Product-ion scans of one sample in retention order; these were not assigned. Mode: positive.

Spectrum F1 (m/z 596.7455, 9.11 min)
{578.731(100%); 256.322(71%); 596.746(53%); 579.728(34%); 83.106(27%); 560.727(26%); 274.339(24%); 313.375(22%); 312.380(22%); 135.148(20%); 283.339(18%); 109.125(17%); 266.323(14%); 580.726(12%); 163.191(12%); 248.302(12%); 161.173(11%); 265.311(11%); 85.073(11%); 87.066(11%); 112.149(11%); 247.297(11%); 593.779(11%); 96.113(10%); 122.138(10%); 264.313(10%); 265.287(10%); 353.411(9%); 95.109(9%); 183.144(9%); 217.253(9%); 267.318(9%); 138.138(9%); 164.181(9%); 470.509(9%); 409.421(8%)}

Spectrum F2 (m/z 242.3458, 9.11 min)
{242.346(100%); 113.162(6%); 223.030(3%)}

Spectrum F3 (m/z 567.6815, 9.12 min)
{265.318(100%); 285.350(32%); 282.352(19%); 97.126(19%); 310.387(16%); 247.305(16%); 163.191(14%); 266.323(14%); 95.108(13%); 267.330(13%); 135.154(13%); 283.332(11%); 81.090(11%); 125.126(10%); 93.094(10%); 209.239(9%); 149.170(9%); 284.331(9%); 199.218(8%); 565.712(8%); 119.114(8%); 550.663(8%); 286.354(7%); 531.641(7%); 564.695(7%); 125.164(7%); 79.073(7%); 83.107(7%); 123.144(7%); 153.164(6%); 139.147(6%); 195.223(6%); 109.128(6%); 165.203(6%); 549.663(6%); 107.111(5%)}

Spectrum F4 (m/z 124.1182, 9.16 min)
{124.119(100%); 83.082(15%)}

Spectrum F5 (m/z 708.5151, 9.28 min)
{663.456(100%); 495.268(79%); 664.459(42%); 439.205(39%); 327.079(36%); 551.327(24%); 607.393(21%); 496.271(20%); 708.511(16%); 440.208(15%); 383.143(15%); 251.049(10%); 608.401(9%); 497.280(7%); 665.459(7%); 552.330(4%); 329.090(4%); 147.117(4%); 553.334(4%); 307.111(3%); 609.410(3%); 409.352(3%)}

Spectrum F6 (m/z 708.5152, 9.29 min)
{663.458(100%); 664.458(66%); 495.266(65%); 439.206(53%); 327.078(33%); 551.331(28%); 383.143(25%); 607.394(24%); 496.275(20%); 708.511(19%); 251.047(13%); 552.334(11%); 608.393(10%); 440.205(7%); 665.475(7%); 705.512(6%); 328.087(4%); 663.367(3%); 384.144(3%); 147.118(3%); 609.394(3%)}

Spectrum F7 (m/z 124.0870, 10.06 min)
{124.086(100%); 83.063(14%)}

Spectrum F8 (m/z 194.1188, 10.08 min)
{194.115(100%); 135.049(19%); 171.948(14%); 134.097(8%)}

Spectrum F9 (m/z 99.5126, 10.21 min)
{97.009(100%); 88.005(47%); 98.011(30%); 87.005(17%); 89.003(16%); 97.032(16%); 97.069(8%); 96.007(8%); 74.934(7%)}

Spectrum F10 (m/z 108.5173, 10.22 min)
{106.014(100%); 97.010(76%); 97.945(63%); 96.007(51%); 87.004(50%); 97.117(41%); 98.967(41%); 95.983(33%); 99.084(12%)}

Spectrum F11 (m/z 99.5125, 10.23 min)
{88.005(100%); 97.008(81%); 89.002(15%); 80.003(13%); 98.006(13%); 78.997(12%); 92.948(11%); 87.005(11%)}

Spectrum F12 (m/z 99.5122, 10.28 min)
{96.009(100%); 97.009(92%); 87.005(80%); 98.009(18%); 88.002(17%); 90.948(7%); 96.064(6%); 77.998(5%); 89.004(5%); 74.937(4%); 78.935(4%)}

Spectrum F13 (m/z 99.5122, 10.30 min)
{96.010(100%); 87.004(84%); 97.010(67%); 88.004(18%); 98.006(10%); 90.948(4%); 90.010(4%); 78.000(4%); 88.024(4%); 87.988(3%)}

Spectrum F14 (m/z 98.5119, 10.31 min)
{96.009(100%); 87.004(53%); 97.008(15%); 95.010(14%); 86.007(6%); 88.023(5%); 91.950(5%); 93.007(4%)}

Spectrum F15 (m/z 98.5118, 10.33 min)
{87.004(100%); 96.009(100%); 86.008(20%); 95.017(19%); 88.003(4%)}

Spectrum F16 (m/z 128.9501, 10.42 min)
{128.949(100%); 114.970(70%); 118.939(7%)}

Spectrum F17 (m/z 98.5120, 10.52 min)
{96.010(100%); 87.002(40%); 96.512(20%); 98.510(19%); 91.817(16%); 87.612(5%)}

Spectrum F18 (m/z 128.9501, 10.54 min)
{128.949(100%); 114.972(67%); 118.965(26%); 74.951(13%); 124.965(12%); 123.972(9%)}

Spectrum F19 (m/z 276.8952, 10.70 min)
{213.923(100%); 169.932(95%); 231.934(82%); 203.939(52%); 254.949(40%); 215.905(33%); 253.881(31%); 235.869(27%); 252.876(24%); 167.937(24%); 183.915(21%); 201.914(21%); 229.932(21%); 219.935(19%); 245.867(18%); 177.866(18%); 199.895(17%); 213.884(17%); 236.936(17%); 211.934(16%); 218.928(16%); 170.928(15%); 232.933(15%); 250.915(15%); 180.895(14%); 204.946(14%); 115.958(14%); 195.910(14%); 225.905(14%); 207.009(14%); 275.076(14%); 186.936(13%); 201.022(13%); 208.880(13%); 229.987(13%); 106.965(13%)}

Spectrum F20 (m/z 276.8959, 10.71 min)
{213.921(100%); 231.930(74%); 203.938(29%); 180.889(28%); 185.930(27%); 211.927(26%); 169.934(21%); 201.922(20%); 252.875(20%); 151.922(18%); 254.881(17%); 199.916(13%); 276.893(13%); 172.866(12%); 236.938(12%); 270.878(12%); 209.894(12%); 214.921(12%); 224.927(12%); 259.846(12%); 213.883(11%); 242.894(11%); 167.912(10%); 193.978(10%); 229.937(10%); 149.959(9%); 183.897(9%); 249.947(9%); 178.078(9%); 228.958(9%); 186.935(8%); 204.087(8%); 221.912(8%); 183.923(8%); 193.882(8%); 234.945(8%)}

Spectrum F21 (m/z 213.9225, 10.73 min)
{213.920(100%); 169.935(48%); 204.947(23%); 84.959(22%); 167.949(19%); 128.062(18%); 97.099(17%); 129.987(17%); 143.997(16%); 88.078(16%); 125.980(15%); 145.005(14%); 178.912(14%); 185.929(12%); 201.926(11%); 150.943(10%); 174.947(9%); 102.971(5%)}

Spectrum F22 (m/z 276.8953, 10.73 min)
{231.933(100%); 213.922(93%); 201.923(43%); 186.936(25%); 253.881(23%); 211.926(19%); 185.928(18%); 276.899(18%); 169.928(17%); 183.911(15%); 234.951(13%); 275.105(12%); 167.937(12%); 252.962(12%); 249.937(11%); 206.900(10%); 265.897(10%); 114.969(10%); 196.896(10%); 200.871(9%); 180.883(9%); 163.890(8%); 174.876(8%); 177.980(8%); 179.928(8%); 191.883(8%); 210.919(8%); 236.872(8%); 236.937(8%); 198.897(7%); 203.934(7%); 141.860(7%); 168.924(7%); 215.792(7%); 271.888(7%); 252.876(5%)}

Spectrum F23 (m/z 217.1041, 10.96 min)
{217.101(100%); 117.973(15%); 190.967(13%); 213.887(13%); 131.947(12%); 207.947(12%); 180.913(12%); 113.961(11%); 149.996(11%); 213.921(11%); 95.086(11%); 128.949(11%); 174.982(9%); 151.937(5%)}

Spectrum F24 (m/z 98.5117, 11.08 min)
{96.009(100%); 87.004(71%); 90.949(10%); 94.992(7%); 95.093(7%)}

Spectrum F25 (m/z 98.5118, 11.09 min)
{96.009(100%); 87.004(82%); 95.010(29%); 88.006(9%); 86.007(8%); 90.942(6%)}

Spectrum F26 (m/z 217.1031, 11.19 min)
{217.106(100%); 128.952(23%); 117.996(19%); 151.922(19%); 146.913(18%); 212.951(18%); 111.984(15%); 146.964(14%); 204.839(12%)}

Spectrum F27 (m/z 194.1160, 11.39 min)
{135.043(100%); 194.119(55%); 183.124(16%); 188.927(14%); 121.067(14%); 136.050(11%); 147.964(10%); 133.088(9%); 164.061(9%); 170.976(9%); 161.919(5%)}

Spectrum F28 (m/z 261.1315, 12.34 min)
{261.132(100%); 259.126(21%); 222.881(16%); 226.895(13%); 174.092(12%); 249.910(10%)}

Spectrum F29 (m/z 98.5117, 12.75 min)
{97.010(100%); 87.006(99%); 96.009(73%); 86.006(24%); 79.002(21%); 90.949(14%); 78.000(11%); 87.032(6%); 87.956(4%)}

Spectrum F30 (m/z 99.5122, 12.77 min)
{96.008(100%); 97.009(92%); 87.005(28%); 88.004(25%); 77.999(17%); 74.939(13%)}

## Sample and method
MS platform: maXis
Study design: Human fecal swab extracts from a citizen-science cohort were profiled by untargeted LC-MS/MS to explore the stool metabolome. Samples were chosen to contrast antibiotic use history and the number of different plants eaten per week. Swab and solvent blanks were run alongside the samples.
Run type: blank
Dataset: AMG 500 09202016
Keywords: Fecal, American Gut, Vegetarian, Carnivore
Repository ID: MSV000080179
